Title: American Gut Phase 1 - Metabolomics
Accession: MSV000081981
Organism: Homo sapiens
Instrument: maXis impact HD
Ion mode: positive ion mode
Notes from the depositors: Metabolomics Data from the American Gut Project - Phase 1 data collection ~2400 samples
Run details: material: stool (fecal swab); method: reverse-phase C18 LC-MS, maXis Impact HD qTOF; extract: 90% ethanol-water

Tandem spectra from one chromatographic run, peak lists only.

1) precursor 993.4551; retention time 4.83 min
| m/z | rel. int. |
|---|---|
| 159.009 | 78 |
| 188.044 | 73 |
| 192.065 | 69 |
| 359.150 | 96 |
| 427.284 | 69 |
| 468.259 | 113 |
| 543.230 | 89 |
| 634.620 | 80 |
| 776.430 | 87 |
| 850.956 | 80 |
| 905.416 | 71 |
| 962.060 | 69 |
| 990.504 | 71 |
| 993.445 | 999 |

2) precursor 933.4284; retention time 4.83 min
| m/z | rel. int. |
|---|---|
| 81.076 | 148 |
| 87.044 | 110 |
| 165.127 | 113 |
| 169.104 | 134 |
| 198.146 | 155 |
| 267.095 | 106 |
| 293.232 | 103 |
| 396.245 | 124 |
| 403.083 | 110 |
| 429.295 | 148 |
| 773.383 | 120 |
| 912.548 | 141 |
| 931.448 | 106 |
| 933.434 | 999 |

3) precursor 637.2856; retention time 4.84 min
| m/z | rel. int. |
|---|---|
| 102.069 | 207 |
| 254.140 | 239 |
| 257.112 | 181 |
| 301.153 | 635 |
| 302.164 | 181 |
| 346.192 | 239 |
| 347.193 | 227 |
| 429.162 | 189 |
| 464.230 | 259 |
| 470.088 | 151 |
| 589.301 | 582 |
| 590.302 | 245 |
| 635.396 | 186 |
| 637.283 | 999 |

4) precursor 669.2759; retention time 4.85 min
| m/z | rel. int. |
|---|---|
| 169.119 | 110 |
| 183.143 | 115 |
| 317.117 | 250 |
| 335.122 | 162 |
| 373.908 | 130 |
| 420.070 | 128 |
| 489.216 | 128 |
| 609.246 | 211 |
| 610.249 | 190 |
| 634.346 | 162 |
| 636.269 | 164 |
| 648.404 | 115 |
| 651.320 | 110 |
| 669.272 | 999 |

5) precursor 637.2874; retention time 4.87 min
| m/z | rel. int. |
|---|---|
| 273.161 | 206 |
| 285.121 | 79 |
| 288.142 | 87 |
| 301.155 | 700 |
| 302.162 | 96 |
| 333.179 | 86 |
| 421.233 | 104 |
| 429.167 | 86 |
| 431.180 | 103 |
| 464.220 | 226 |
| 465.218 | 148 |
| 589.297 | 494 |
| 590.306 | 166 |
| 637.285 | 999 |

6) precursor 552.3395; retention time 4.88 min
| m/z | rel. int. |
|---|---|
| 145.106 | 125 |
| 161.134 | 106 |
| 184.044 | 110 |
| 195.134 | 106 |
| 215.127 | 999 |
| 300.207 | 106 |
| 303.172 | 128 |
| 347.208 | 426 |
| 359.115 | 110 |
| 504.409 | 125 |
| 517.298 | 213 |
| 518.303 | 232 |
| 535.302 | 200 |
| 552.333 | 179 |

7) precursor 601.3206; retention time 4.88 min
| m/z | rel. int. |
|---|---|
| 89.061 | 17 |
| 107.087 | 17 |
| 133.085 | 17 |
| 215.125 | 29 |
| 216.134 | 17 |
| 245.158 | 19 |
| 265.137 | 20 |
| 300.173 | 18 |
| 303.162 | 27 |
| 353.236 | 17 |
| 354.702 | 21 |
| 359.195 | 17 |
| 599.270 | 108 |
| 601.320 | 999 |

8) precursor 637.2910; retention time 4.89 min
| m/z | rel. int. |
|---|---|
| 89.062 | 186 |
| 125.096 | 148 |
| 199.126 | 157 |
| 215.129 | 543 |
| 229.138 | 123 |
| 241.135 | 155 |
| 257.129 | 155 |
| 301.155 | 530 |
| 302.165 | 130 |
| 465.226 | 157 |
| 589.298 | 332 |
| 590.295 | 213 |
| 605.346 | 144 |
| 637.286 | 999 |

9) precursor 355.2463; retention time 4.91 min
| m/z | rel. int. |
|---|---|
| 98.977 | 73 |
| 122.112 | 83 |
| 123.002 | 85 |
| 124.087 | 102 |
| 133.086 | 76 |
| 136.077 | 69 |
| 139.042 | 76 |
| 153.092 | 76 |
| 185.021 | 78 |
| 253.127 | 66 |
| 267.083 | 59 |
| 308.711 | 64 |
| 353.171 | 80 |
| 355.247 | 999 |

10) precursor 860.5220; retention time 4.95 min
| m/z | rel. int. |
|---|---|
| 93.077 | 82 |
| 133.088 | 148 |
| 197.117 | 82 |
| 215.128 | 999 |
| 216.130 | 109 |
| 303.174 | 87 |
| 309.151 | 82 |
| 347.205 | 119 |
| 373.212 | 104 |
| 436.235 | 82 |
| 597.572 | 95 |
| 857.343 | 95 |
| 858.338 | 95 |
| 860.523 | 710 |

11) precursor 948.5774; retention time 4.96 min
| m/z | rel. int. |
|---|---|
| 133.095 | 119 |
| 188.104 | 97 |
| 215.081 | 84 |
| 215.131 | 999 |
| 259.153 | 229 |
| 283.041 | 94 |
| 303.177 | 127 |
| 347.201 | 94 |
| 545.228 | 99 |
| 617.273 | 84 |
| 629.527 | 109 |
| 722.509 | 112 |
| 776.936 | 99 |
| 948.565 | 254 |

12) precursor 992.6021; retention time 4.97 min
| m/z | rel. int. |
|---|---|
| 215.128 | 999 |
| 259.151 | 192 |
| 301.156 | 170 |
| 372.734 | 101 |
| 401.215 | 104 |
| 507.225 | 101 |
| 519.234 | 91 |
| 547.279 | 117 |
| 649.372 | 132 |
| 727.697 | 123 |
| 775.000 | 95 |
| 775.824 | 104 |
| 795.750 | 95 |
| 992.601 | 334 |

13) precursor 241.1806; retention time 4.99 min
| m/z | rel. int. |
|---|---|
| 141.126 | 61 |
| 141.969 | 55 |
| 163.150 | 75 |
| 177.918 | 50 |
| 179.138 | 69 |
| 181.160 | 243 |
| 199.168 | 50 |
| 205.164 | 83 |
| 208.167 | 66 |
| 241.177 | 999 |

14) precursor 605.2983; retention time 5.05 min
| m/z | rel. int. |
|---|---|
| 133.100 | 170 |
| 144.081 | 144 |
| 177.112 | 174 |
| 221.095 | 207 |
| 289.156 | 177 |
| 299.145 | 314 |
| 320.178 | 247 |
| 447.124 | 150 |
| 452.212 | 267 |
| 453.223 | 241 |
| 479.204 | 144 |
| 587.276 | 271 |
| 603.340 | 210 |
| 605.302 | 999 |

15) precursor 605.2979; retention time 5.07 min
| m/z | rel. int. |
|---|---|
| 89.054 | 117 |
| 133.086 | 125 |
| 177.113 | 120 |
| 215.089 | 105 |
| 221.140 | 150 |
| 279.203 | 110 |
| 289.158 | 306 |
| 299.141 | 247 |
| 317.144 | 125 |
| 377.180 | 107 |
| 452.215 | 324 |
| 453.224 | 207 |
| 603.330 | 127 |
| 605.302 | 999 |

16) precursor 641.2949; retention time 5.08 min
| m/z | rel. int. |
|---|---|
| 80.055 | 59 |
| 124.083 | 57 |
| 189.169 | 59 |
| 343.130 | 999 |
| 344.130 | 190 |
| 345.138 | 60 |
| 361.141 | 78 |
| 393.219 | 144 |
| 537.269 | 64 |
| 566.320 | 64 |
| 582.244 | 66 |
| 602.011 | 59 |
| 635.423 | 66 |
| 641.292 | 101 |

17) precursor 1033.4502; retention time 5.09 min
| m/z | rel. int. |
|---|---|
| 155.064 | 31 |
| 343.135 | 41 |
| 377.176 | 21 |
| 377.275 | 22 |
| 398.164 | 21 |
| 475.109 | 22 |
| 489.280 | 24 |
| 600.401 | 22 |
| 906.417 | 24 |
| 912.378 | 23 |
| 1029.481 | 59 |
| 1030.511 | 22 |
| 1031.404 | 26 |
| 1033.447 | 999 |

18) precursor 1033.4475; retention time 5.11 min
| m/z | rel. int. |
|---|---|
| 156.073 | 18 |
| 199.112 | 17 |
| 343.132 | 23 |
| 523.252 | 24 |
| 663.290 | 20 |
| 671.293 | 23 |
| 816.188 | 17 |
| 817.346 | 24 |
| 820.290 | 19 |
| 987.141 | 21 |
| 1009.792 | 17 |
| 1029.496 | 63 |
| 1031.481 | 23 |
| 1033.448 | 999 |

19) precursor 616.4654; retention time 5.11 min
| m/z | rel. int. |
|---|---|
| 227.928 | 676 |
| 232.923 | 484 |
| 245.937 | 730 |
| 246.919 | 611 |
| 247.933 | 876 |
| 267.942 | 492 |
| 287.951 | 688 |
| 351.958 | 561 |
| 393.971 | 999 |
| 455.994 | 522 |
| 475.994 | 419 |
| 477.981 | 503 |
| 558.018 | 511 |
| 616.467 | 699 |

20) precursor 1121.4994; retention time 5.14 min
| m/z | rel. int. |
|---|---|
| 137.834 | 23 |
| 155.075 | 42 |
| 173.078 | 27 |
| 217.115 | 25 |
| 282.839 | 30 |
| 347.203 | 27 |
| 433.206 | 40 |
| 689.318 | 25 |
| 700.768 | 24 |
| 737.300 | 29 |
| 973.047 | 23 |
| 1118.560 | 26 |
| 1119.370 | 27 |
| 1121.503 | 999 |

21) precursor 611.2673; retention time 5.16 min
| m/z | rel. int. |
|---|---|
| 95.048 | 94 |
| 117.092 | 90 |
| 129.072 | 90 |
| 171.114 | 94 |
| 177.112 | 90 |
| 237.084 | 139 |
| 265.177 | 103 |
| 368.220 | 92 |
| 442.143 | 90 |
| 491.222 | 122 |
| 551.243 | 312 |
| 552.256 | 96 |
| 608.814 | 96 |
| 611.265 | 999 |

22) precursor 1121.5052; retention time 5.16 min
| m/z | rel. int. |
|---|---|
| 155.069 | 57 |
| 299.142 | 66 |
| 343.136 | 83 |
| 353.184 | 57 |
| 370.166 | 61 |
| 385.094 | 66 |
| 386.097 | 53 |
| 526.216 | 55 |
| 573.105 | 115 |
| 815.334 | 57 |
| 882.549 | 85 |
| 919.486 | 61 |
| 924.430 | 55 |
| 1121.502 | 999 |

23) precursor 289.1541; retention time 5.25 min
| m/z | rel. int. |
|---|---|
| 120.964 | 270 |
| 134.105 | 71 |
| 177.158 | 81 |
| 206.194 | 53 |
| 241.215 | 59 |
| 242.249 | 152 |
| 249.911 | 118 |
| 270.031 | 96 |
| 289.156 | 999 |

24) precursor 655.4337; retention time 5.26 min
| m/z | rel. int. |
|---|---|
| 98.984 | 106 |
| 147.117 | 128 |
| 199.150 | 60 |
| 307.242 | 69 |
| 325.252 | 493 |
| 326.255 | 168 |
| 335.236 | 53 |
| 353.250 | 245 |
| 354.250 | 93 |
| 371.258 | 999 |
| 372.261 | 239 |
| 389.268 | 574 |
| 390.271 | 180 |
| 655.434 | 162 |

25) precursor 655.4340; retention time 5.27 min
| m/z | rel. int. |
|---|---|
| 98.984 | 203 |
| 165.128 | 54 |
| 267.171 | 56 |
| 325.253 | 537 |
| 326.255 | 119 |
| 335.238 | 115 |
| 353.249 | 250 |
| 354.253 | 86 |
| 371.257 | 999 |
| 372.262 | 347 |
| 389.271 | 639 |
| 390.274 | 189 |
| 653.273 | 57 |
| 655.429 | 159 |

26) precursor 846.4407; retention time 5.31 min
| m/z | rel. int. |
|---|---|
| 98.984 | 70 |
| 119.085 | 761 |
| 129.055 | 76 |
| 135.080 | 211 |
| 147.064 | 98 |
| 215.128 | 82 |
| 281.139 | 161 |
| 415.209 | 999 |
| 416.216 | 253 |
| 417.218 | 128 |
| 432.241 | 276 |
| 437.193 | 130 |
| 843.363 | 82 |
| 844.534 | 82 |

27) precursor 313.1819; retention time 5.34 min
| m/z | rel. int. |
|---|---|
| 86.068 | 157 |
| 91.053 | 378 |
| 99.118 | 168 |
| 100.995 | 279 |
| 113.095 | 168 |
| 133.100 | 186 |
| 141.002 | 232 |
| 177.018 | 157 |
| 276.955 | 215 |
| 277.219 | 163 |
| 286.139 | 244 |
| 309.374 | 209 |
| 311.183 | 163 |
| 313.186 | 999 |

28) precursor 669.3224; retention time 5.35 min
| m/z | rel. int. |
|---|---|
| 83.084 | 88 |
| 91.054 | 124 |
| 133.115 | 81 |
| 165.091 | 81 |
| 175.130 | 111 |
| 199.095 | 96 |
| 335.176 | 172 |
| 337.178 | 126 |
| 357.116 | 96 |
| 357.150 | 999 |
| 358.155 | 381 |
| 358.208 | 91 |
| 465.680 | 91 |
| 569.393 | 103 |

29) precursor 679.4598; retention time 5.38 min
| m/z | rel. int. |
|---|---|
| 149.135 | 30 |
| 223.172 | 20 |
| 265.164 | 25 |
| 313.857 | 17 |
| 316.143 | 21 |
| 347.110 | 19 |
| 357.153 | 23 |
| 503.331 | 18 |
| 559.270 | 20 |
| 559.293 | 21 |
| 656.761 | 18 |
| 663.849 | 17 |
| 671.023 | 16 |
| 679.463 | 999 |

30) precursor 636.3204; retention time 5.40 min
| m/z | rel. int. |
|---|---|
| 133.085 | 197 |
| 143.088 | 287 |
| 170.110 | 259 |
| 199.148 | 999 |
| 259.170 | 436 |
| 260.172 | 401 |
| 319.193 | 180 |
| 326.256 | 232 |
| 497.277 | 221 |
| 519.254 | 494 |
| 557.287 | 211 |
| 559.270 | 294 |
| 579.279 | 446 |
| 581.248 | 159 |
